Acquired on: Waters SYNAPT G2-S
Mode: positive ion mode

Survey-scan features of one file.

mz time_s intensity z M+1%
354.284 1356 3.8e2 - -
142.035 1361 6.6e2 - -
686.199 1363 7.5e2 - -
760.216 1363 6.3e2 - -
262.980 1363 4.9e2 - -
125.026 1363 4.4e2 - -
710.212 1367 4.7e2 - -
685.199 1369 7.3e2 - -
515.536 1372 6.9e2 - -
833.239 1372 6.0e2 - -
685.203 1373 7.2e2 - -
760.215 1374 5.8e2 - -
362.368 1375 6.7e2 - -
262.982 1375 4.6e2 - -
550.626 1377 4.7e2 1 38
761.215 1377 3.9e2 - -
799.242 1382 4.1e2 - -
126.022 1382 4.0e2 - -
759.219 1383 6.8e2 - -
459.473 1387 6.2e2 - -
760.223 1389 5.3e2 - -
834.227 1393 3.8e2 - -
611.185 1399 3.9e2 - -
171.149 1405 4.7e2 - -
306.307 1405 4.3e2 - -
751.228 1409 6.2e2 - -
459.477 1413 6.7e2 - -
326.378 1414 3.8e2 - -
710.203 1415 6.8e2 - -
388.391 1416 3.9e2 - -
687.198 1416 3.8e2 1 44
194.153 1417 3.8e2 - -
832.237 1421 6.2e2 - -
760.217 1423 5.3e2 - -
833.234 1424 4.4e2 - -
610.184 1429 5.2e2 - -
125.025 1430 4.2e2 - -
142.037 1430 4.0e2 - -
832.229 1432 3.9e2 - -
834.238 1433 3.9e2 - -
459.475 1439 6.3e2 - -
133.064 1440 4.1e2 - -
487.507 1442 4.3e2 - -
833.239 1445 4.3e2 - -
799.248 1446 5.4e2 - -
268.300 1450 5.4e2 - -
760.219 1456 6.2e2 - -
758.210 1456 5.1e2 - -
171.149 1456 5.0e2 - -
833.241 1458 3.9e2 - -
459.469 1463 5.6e2 - -
710.208 1470 5.9e2 - -
799.241 1470 4.1e2 - -
710.205 1471 6.2e2 - -
758.219 1472 1.1e3 - -
799.247 1476 4.4e2 1 79
832.247 1477 6.4e2 - -
142.035 1481 6.0e2 - -
833.235 1485 5.9e2 - -
760.227 1490 4.6e2 - -
